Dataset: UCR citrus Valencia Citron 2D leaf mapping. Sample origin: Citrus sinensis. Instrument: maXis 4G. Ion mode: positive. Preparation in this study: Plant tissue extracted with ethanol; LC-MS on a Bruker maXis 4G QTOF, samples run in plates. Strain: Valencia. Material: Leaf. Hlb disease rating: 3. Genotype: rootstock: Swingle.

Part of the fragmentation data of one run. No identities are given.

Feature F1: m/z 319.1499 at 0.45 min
86.0972 240
121.0662 160
122.0672 23
127.0408 22
132.1028 999
137.0632 29
138.0880 101
159.0285 32
176.0381 56
178.0078 21
179.0706 31
193.0149 30
193.0684 20
197.0430 31
206.1061 23
207.0285 20
237.0409 34
287.9324 22
312.0519 21

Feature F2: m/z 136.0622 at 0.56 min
85.0306 65
122.0405 194
136.0652 999

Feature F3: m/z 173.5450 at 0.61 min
96.0139 76
97.0283 59
99.0428 36
105.0443 52
109.1025 57
126.9935 47
128.9879 69
129.0562 55
140.0177 81
143.0421 59
144.1038 50
149.9375 40
150.0161 50
151.0267 64
156.0695 154
159.0007 128
162.0101 145
162.0371 370
163.0317 52
165.9380 81
170.9970 52
171.0422 999
171.1820 33

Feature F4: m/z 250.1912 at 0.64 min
90.0904 28
105.0308 39
111.0442 25
128.0225 21
134.0568 44
136.0600 36
137.0413 20
150.0573 24
158.9928 22
162.0918 510
163.0914 25
171.0172 22
173.9792 20
175.0482 28
177.0449 27
179.1156 42
193.0941 21
200.9983 21
201.0221 26
203.1104 22
206.0378 21
206.0731 20
216.0862 23
216.9630 24
223.0948 19
233.0345 32
233.1607 121
233.1956 20
234.1590 18
234.9494 32
240.0475 17
250.1916 999

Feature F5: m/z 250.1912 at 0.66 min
88.0383 78
99.0263 47
104.0355 72
114.9546 89
120.0122 50
120.0777 111
124.9686 58
127.0353 50
137.0461 178
144.0680 80
150.0563 105
156.0781 44
161.0432 142
162.0907 999
163.0902 53
170.0495 53
171.0125 53
180.1200 133
180.9617 89
181.1211 78
189.0201 50
192.9099 50
203.0164 55
210.0456 97
216.0642 61
216.9366 58
226.0591 114
232.0954 69
233.1739 72
234.0501 53
234.9536 169
237.0354 55
243.8066 97
246.9895 42
250.1930 913

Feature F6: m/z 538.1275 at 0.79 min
81.0363 47
84.0438 59
120.0783 60
130.0522 90
131.0442 48
159.9887 68
166.0849 138
185.0542 83
199.0727 85
207.0683 76
209.0012 52
211.0263 80
215.0779 51
216.0299 43
231.0411 530
232.0459 103
235.0192 78
264.0184 44
288.0552 42
289.0300 138
294.1137 44
299.1007 48
306.0577 259
309.2102 43
311.1088 59
317.0255 96
334.0508 291
335.0508 106
339.0534 48
350.0454 49
363.0782 43
371.9763 52
409.0797 150
410.0805 107
411.0762 47
538.1285 999

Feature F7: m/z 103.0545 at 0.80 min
77.0429 34
79.0208 74
88.0236 129
95.0494 34
97.0304 224
103.0547 999

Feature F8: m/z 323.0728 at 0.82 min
84.0433 260
85.0464 94
121.0703 76
125.0156 140
130.0514 999
131.0480 122
142.0299 94
146.0574 193
151.0211 87
153.0661 87
154.0510 85
156.0628 85
158.0604 479
173.0704 366
179.0490 152
189.0365 76
198.9453 76
202.0503 177
205.0692 113
209.0029 74
219.0576 309
231.0462 216
235.0604 136
245.0714 81
254.0398 94
259.0721 276
261.0935 127
266.9908 115
273.0768 117
278.1326 253
280.0724 78
281.0819 191
283.1156 90
304.9578 85
305.0691 230
323.0710 534

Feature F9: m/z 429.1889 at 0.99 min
121.0639 430
122.0291 59
126.0914 52
133.0604 76
137.0247 57
138.0909 55
151.0540 52
188.0286 69
192.0666 59
205.0384 74
221.1272 105
250.1108 112
262.0765 59
267.1327 205
270.0551 55
275.0031 62
292.0964 107
300.1416 57
305.1091 81
337.9857 55
341.0884 76
341.1225 74
342.0763 55
355.1400 64
371.0043 81
374.1736 57
393.0428 55
402.8304 55
405.0084 76
405.0840 97
406.0136 59
406.9450 64
412.1321 74
412.1585 76
412.9970 78
429.1918 999

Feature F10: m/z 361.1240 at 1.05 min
86.0998 76
87.0464 91
96.0888 71
97.0626 85
113.0312 187
121.0306 99
125.0741 85
133.0827 68
144.0462 76
145.0495 141
151.0401 125
153.1053 91
158.1056 79
161.0236 93
181.0988 266
182.0754 93
193.0608 82
198.0969 79
199.1070 773
200.0958 88
209.0126 68
219.0644 130
222.0535 99
228.9982 88
230.1245 76
235.0920 85
239.0668 999
255.9944 82
257.0027 71
257.0773 252
271.0756 74
287.0695 82
291.0701 79
335.0573 105
341.0341 108
343.1177 74

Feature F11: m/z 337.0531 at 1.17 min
96.0896 26
97.0306 30
102.0549 26
116.0710 28
120.0575 35
134.0521 30
141.0239 29
144.0137 30
151.0048 25
159.1110 44
163.1449 34
167.0866 34
173.0471 47
176.0701 81
178.0487 65
179.0800 76
189.0878 38
203.0280 35
207.1036 26
225.0989 28
231.1188 31
238.1399 26
247.9815 26
266.2889 31
269.0808 33
274.1235 31
282.0474 28
290.1035 51
291.0688 35
293.0589 27
310.0081 32
314.2803 27
317.1125 28
319.0406 36
335.0917 43
337.0527 999

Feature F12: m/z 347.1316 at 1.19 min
105.0382 41
114.0531 42
118.0633 53
119.0632 41
120.0853 53
121.0284 90
127.0346 37
153.0582 53
161.0964 40
167.1020 40
171.0616 49
176.0686 40
177.0793 53
178.0703 36
185.0769 40
185.0970 38
187.0667 48
202.0274 36
203.0590 53
225.0892 45
231.1145 36
246.0091 64
263.0627 44
265.1684 38
267.0559 40
275.0854 38
285.1287 120
290.0290 37
302.0643 37
311.1548 56
317.1125 66
329.1341 37
330.1339 66
341.4174 46
345.0913 94
347.1319 999

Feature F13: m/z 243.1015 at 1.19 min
74.9166 68
86.0698 96
86.0984 98
109.0273 74
110.0723 76
112.9901 76
116.0711 63
121.0315 68
124.0238 79
125.0617 87
130.0884 68
131.0499 339
140.0761 60
141.0686 79
143.1153 265
147.1151 90
154.0110 93
168.0395 101
175.0446 63
180.0593 71
187.0452 136
188.0638 65
189.0555 666
198.0275 82
199.0261 82
201.0577 101
207.0675 63
213.0582 131
213.0894 109
223.0723 98
227.0706 74
229.0930 93
231.0184 76
231.0597 164
234.1036 98
243.1051 999

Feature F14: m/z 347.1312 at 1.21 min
113.8855 40
120.0830 59
122.0257 48
123.0433 121
124.0444 40
130.0492 37
136.0818 51
151.0113 38
155.0750 184
156.0761 51
157.0939 39
160.0869 39
174.1138 47
179.0677 38
181.0494 37
183.0130 37
183.0639 520
187.0573 56
189.1019 38
190.0738 39
191.0974 37
203.0582 40
205.0155 40
213.1672 40
220.0597 44
225.0751 999
226.0794 240
227.9988 40
230.0577 56
243.1178 40
256.9619 43
261.0280 54
267.7309 42
285.1273 71
314.8567 39
347.1326 419

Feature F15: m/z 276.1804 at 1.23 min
85.0288 118
85.0519 45
86.0357 59
97.0640 70
110.0742 54
116.0649 50
125.0592 48
129.1015 41
144.1001 75
145.0486 179
146.0350 38
156.0563 39
156.0774 127
163.0238 63
174.0929 47
185.1201 45
188.0303 43
189.0114 63
199.0753 39
199.1018 39
203.0848 57
205.1227 52
207.0609 47
216.1035 68
220.1089 56
229.1051 41
234.9267 57
234.9509 84
238.0487 65
243.1618 43
246.0728 43
259.0992 86
266.0334 48
274.1060 95
274.2021 39
276.1810 999

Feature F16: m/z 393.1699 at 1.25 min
85.0285 89
109.0270 13
127.0302 18
130.0854 17
143.0342 48
144.1027 66
146.0223 14
147.0406 39
148.0453 30
162.0664 14
171.0672 187
174.0534 13
177.1266 13
188.0695 19
189.0781 134
190.0829 30
198.0882 19
203.0378 51
232.0982 469
233.1021 63
246.0824 40
264.1473 14
265.1334 13
267.0627 17
276.0581 18
281.1053 15
285.0716 14
290.0856 15
290.1514 33
292.0834 30
308.1726 93
309.1746 14
334.0867 16
351.0650 16
374.2112 16
393.1689 999

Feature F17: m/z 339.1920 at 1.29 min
117.0584 30
118.0643 40
143.0740 30
144.0807 83
145.0593 32
146.0607 191
147.0488 24
147.0637 58
159.0952 36
188.0716 999
189.0762 53
199.0753 34
205.0975 849
206.1007 64
210.0142 40
264.0208 27
337.0537 72
337.1063 49

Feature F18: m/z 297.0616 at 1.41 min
86.0982 245
105.0337 999
106.0334 145
116.0793 90
119.0471 111
129.0221 80
137.0590 93
147.0251 86
147.0535 138
151.0400 93
156.0728 80
159.1123 114
164.0197 86
165.0535 83
169.0407 86
170.0389 121
171.0484 97
171.0808 90
175.0403 111
177.0547 118
185.0170 118
196.0711 83
218.0901 83
229.0950 80
235.0957 80
249.0851 86
250.0594 107
251.0885 83
261.0801 214
268.0208 83
279.0885 107
280.1373 90
282.1321 86
295.0687 259
295.1236 83
295.1721 259

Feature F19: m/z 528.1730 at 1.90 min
207.0541 166
208.0548 21
222.0767 999
223.0804 127
224.0819 30
229.0839 20
483.1574 44
501.1596 21
528.1714 72

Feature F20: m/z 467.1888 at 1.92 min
92.0602 63
107.0850 54
110.0387 50
121.0663 82
127.0483 43
133.0535 114
133.1017 76
135.1163 90
141.0183 60
143.0003 50
145.0513 94
145.1054 43
152.0728 56
153.1270 636
159.0049 51
159.1136 110
170.1212 48
243.0927 73
245.0540 44
249.1034 45
259.0930 64
261.0722 54
279.0872 51
289.0105 60
289.0533 783
290.0552 69
306.1281 69
380.1719 65
422.1813 75
422.2875 49
448.2572 55
448.2972 61
464.2459 60
465.1401 44
465.2746 81
467.1880 999

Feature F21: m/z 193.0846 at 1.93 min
105.0609 33
107.0716 46
137.0278 61
151.0744 38
151.1149 44
152.1159 42
159.1184 40
161.0334 69
170.0466 59
171.9607 35
175.0860 36
175.1097 23
177.0335 40
185.1055 50
187.0663 65
193.0829 999

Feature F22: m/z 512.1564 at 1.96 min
159.0424 33
175.0400 146
187.0387 78
187.0760 21
201.0548 24
208.0614 60
229.0855 999
230.0893 142
231.0962 21
391.1390 251
392.1418 41
512.1560 37

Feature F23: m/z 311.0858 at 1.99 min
97.0272 24
110.9756 31
112.9911 44
143.0046 35
145.0140 26
145.0468 24
151.0521 29
161.0116 33
176.0227 27
178.0252 21
179.0272 48
181.0449 22
182.9948 32
185.0135 24
187.0441 28
193.0108 34
193.0501 999
194.0526 98
195.0059 23
195.0505 23
201.0099 31
202.9852 21
203.0252 46
219.0170 57
237.0292 103
270.0587 35
273.0300 31
279.0633 27
285.0260 24
288.0684 392
291.0439 83
292.0383 21
297.0735 29
300.0832 69
305.0545 31
309.1314 23

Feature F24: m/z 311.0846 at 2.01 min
85.0286 61
97.0286 41
98.9789 58
112.9908 48
134.0151 32
143.0016 49
146.9998 32
149.0138 50
169.0457 40
171.0382 32
178.0283 32
179.0273 32
183.0695 43
185.0045 32
187.0488 32
193.0510 999
193.9856 32
194.0521 56
201.0743 34
219.0168 51
221.0486 37
237.0250 104
255.0403 35
267.7268 35
270.0539 41
273.0420 34
279.0650 125
285.0308 49
288.0676 291
289.0847 33
291.0431 81
291.0757 50
298.0842 38
300.0859 46
305.0641 87
309.1113 32

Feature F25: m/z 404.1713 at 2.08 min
81.0332 73
97.0322 66
103.0352 64
105.0350 341
111.0811 64
117.0721 75
121.0654 843
122.0699 192
127.0413 190
131.0787 66
138.0929 999
145.0500 73
155.0823 121
163.0221 71
179.0264 69
180.0569 89
182.9981 96
183.0747 64
187.0211 69
209.1515 98
223.0907 105
227.1724 126
231.0726 75
242.1679 78
243.0851 71
243.1572 117
245.0869 110
249.0789 176
267.0873 64
290.1120 69
303.1581 107
310.1266 73
335.1533 89
389.2700 91
402.1897 73
404.1698 807

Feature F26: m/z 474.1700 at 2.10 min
126.0237 60
127.0331 309
128.0347 21
175.0390 60
185.0986 999
186.1055 280
187.0384 57
187.0972 42
188.0997 26
203.0705 243
204.0757 25
223.0610 48
230.0965 126
245.0851 46
371.1055 48
430.1794 742
431.1845 190
432.1794 57
474.1694 709

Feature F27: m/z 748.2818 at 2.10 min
136.0579 51
159.1198 67
175.0370 142
177.0541 49
187.0521 49
193.0469 125
193.0710 57
200.1107 86
207.0661 391
218.1173 204
245.0784 55
259.0558 49
297.0647 49
322.1051 64
327.1020 49
354.1253 65
365.1868 59
380.1690 896
381.1859 154
382.1324 59
390.2242 48
397.1463 48
439.2148 54
457.2234 48
517.0595 51
523.1320 54
535.7382 49
565.2042 83
586.2285 189
587.2362 77
605.2180 54
679.7646 49
686.3041 52
745.2374 117
745.7868 58
748.2820 999

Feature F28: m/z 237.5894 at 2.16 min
126.0206 24
127.0323 312
131.0486 44
147.0447 52
175.0387 187
183.0808 22
185.0998 46
186.0690 28
186.1065 299
187.0387 97
203.0706 999
204.0726 84
205.0800 29
211.0787 28
212.0768 23
213.0886 27
219.1024 27
227.0739 27
230.0961 628
231.0912 36

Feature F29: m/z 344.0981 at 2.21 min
83.0853 38
91.0565 38
105.0404 30
116.0518 54
117.0552 30
117.0738 27
127.0346 27
131.0521 31
134.0136 30
134.0604 999
135.0612 110
163.0771 46
165.0599 28
175.0356 25
181.1573 32
183.0685 30
197.0399 39
207.0669 31
218.0927 27
219.0174 29
225.0816 25
244.0415 32
275.1432 41
282.1672 38
283.0890 29
284.0590 38
284.1110 29
293.0798 60
299.1060 27
309.1393 29
326.0857 52
327.1632 56
331.0724 25
340.1264 58
342.1304 28
344.0985 161

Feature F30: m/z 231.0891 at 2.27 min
86.0336 202
97.0659 281
103.0415 202
108.0585 236
117.0684 168
127.0367 640
135.0431 314
148.0485 180
150.0920 247
171.0777 314
174.0618 236
175.0438 561
175.0846 258
176.0475 213
177.0468 202
179.0207 236
185.0492 213
186.0547 269
186.0980 449
186.9326 281
187.1067 415
189.0525 180
200.0383 348
201.0482 225
201.0779 258
202.9812 202
208.1579 180
211.0575 247
214.0566 528
215.0623 483
217.0696 247
219.0590 516
220.0811 337
223.0830 213
225.9696 236
231.0900 999

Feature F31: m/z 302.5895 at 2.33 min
85.0262 119
97.0280 132
98.9756 134
105.0338 999
116.9888 109
127.0335 79
131.0534 84
134.9966 105
143.0032 113
152.0245 86
158.9955 349
159.1134 82
175.0262 94
177.0104 207
189.0123 79
194.9972 102
195.0183 121
197.1156 105
200.0416 111
202.0502 84
209.0484 86
219.0194 449
220.0393 134
224.1091 332
237.0285 376
238.0356 88
255.0377 84
259.0973 123
262.0542 98
279.0364 533
280.0699 265
281.0649 150
297.0486 94
298.0759 681
299.0782 123
301.0667 433

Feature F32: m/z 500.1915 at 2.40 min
91.0582 44
119.0858 44
121.0293 90
121.0662 70
135.0798 42
139.0387 50
147.1144 42
150.0674 45
160.0801 67
172.1191 43
173.0822 54
174.0910 68
175.0451 79
177.0549 63
187.0985 44
200.1053 86
203.0456 49
205.0461 44
211.0928 45
213.0217 43
216.1013 63
218.1175 249
227.1154 44
229.0888 62
235.1320 72
240.0597 47
241.0697 59
242.0217 43
303.1744 55
336.1558 85
380.1704 513
381.1595 45
485.1320 50
497.1686 84
497.2044 85
500.1933 999

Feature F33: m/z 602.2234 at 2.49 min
85.0309 63
121.0285 192
159.1209 76
173.0878 84
175.0664 76
190.0848 250
192.0729 95
194.9994 59
195.1101 79
201.0020 73
201.1675 62
203.0711 65
207.0634 165
218.1165 106
234.1139 999
235.1169 153
245.0862 112
258.0765 65
267.1353 59
361.0179 65
369.1298 63
396.1676 232
397.1729 100
428.1264 60
460.7453 84
510.1873 73
513.1632 87
559.2020 63
599.1276 59
599.2020 79
599.2634 106
599.3322 65
600.1546 71
600.2438 413
600.3032 125
602.2292 602

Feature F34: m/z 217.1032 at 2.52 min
91.0557 21
103.0563 26
116.0502 46
121.0651 891
122.0689 80
134.0609 999
135.0610 63
138.0911 23
152.0694 58
201.1672 21
217.1058 92

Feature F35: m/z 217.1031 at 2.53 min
91.0524 32
93.0709 29
103.0552 33
106.0648 26
116.0520 35
121.0656 999
122.0693 76
134.0602 966
135.0625 72
138.0912 47
152.0721 59
217.1021 132

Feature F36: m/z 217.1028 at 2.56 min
84.9596 44
104.0437 29
105.0465 67
106.0720 105
116.0521 118
119.0866 42
121.0653 999
122.0661 47
123.0693 42
128.0641 24
129.0748 51
132.0436 36
134.0600 743
134.9415 60
135.0659 150
147.0224 42
152.0697 40
158.0800 58
161.0367 54
169.0648 56
175.0443 36
181.1244 42
188.9925 56
189.1644 27
190.0928 29
191.1066 45
197.0114 29
199.1520 49
202.0109 36
205.0535 34
217.1024 248

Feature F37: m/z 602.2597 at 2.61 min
121.0291 266
135.0828 16
147.0435 14
151.0746 11
161.8855 10
174.0936 35
181.0621 9
186.0935 16
189.0813 10
190.0856 12
199.1147 9
200.1093 14
203.0749 9
205.0869 35
207.0617 18
218.0761 11
218.1179 95
220.0948 11
222.0812 9
223.0960 272
224.0973 26
225.1084 11
228.1044 23
232.0965 79
261.1350 10
264.1250 60
265.1285 14
281.0909 10
308.0752 11
329.0475 42
330.0456 9
337.1052 13
584.2473 50
585.2485 25
600.2055 65
602.2603 999

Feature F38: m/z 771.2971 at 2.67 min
105.0343 61
121.0657 180
122.0610 25
127.0407 72
135.1190 27
138.0880 53
151.1086 24
203.0731 25
213.0380 35
219.1781 37
224.1081 654
225.1150 103
234.1151 48
237.1907 24
242.1169 58
246.1151 35
263.0938 43
339.0870 24
428.3103 26
461.1407 28
469.1255 25
476.1586 33
477.1605 33
494.1710 76
495.1637 41
512.1796 167
513.1946 110
529.1674 65
530.1893 380
531.1909 130
543.1829 24
548.1976 52
549.2046 40
768.3178 29
768.3921 25
771.3000 999

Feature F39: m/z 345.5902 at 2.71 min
105.0342 999
127.0401 192
154.0219 115
158.9883 99
163.1586 127
172.0314 99
177.0079 130
189.0133 158
193.0944 102
198.0280 102
201.0927 133
209.0567 105
211.9962 121
212.0426 189
213.0066 133
219.0194 230
221.1207 109
224.1060 798
226.9860 276
227.1127 99
228.8103 121
237.0273 710
243.0440 220
244.9922 174
245.0138 109
261.0117 149
279.0394 357
287.0114 195
291.0880 105
302.0982 112
309.0681 105
325.0825 115
329.0115 245
330.0196 121
335.0107 99
344.0181 102

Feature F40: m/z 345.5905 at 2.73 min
95.0460 243
105.0347 850
107.0846 290
109.1028 261
116.9872 299
125.0610 345
134.0575 271
163.0781 373
171.1550 271
181.0490 290
189.9915 318
190.1156 261
191.0436 299
214.0139 280
219.0154 392
221.0580 252
224.1077 999
226.9931 383
232.9631 401
234.0432 318
235.0447 280
238.1223 243
243.0566 243
265.0826 299
270.1139 271
277.0780 252
282.0705 467
299.1003 280
304.0838 401
322.1109 308
324.1055 448
327.0888 233
329.0183 345
333.1014 261
339.0570 420
341.0909 261
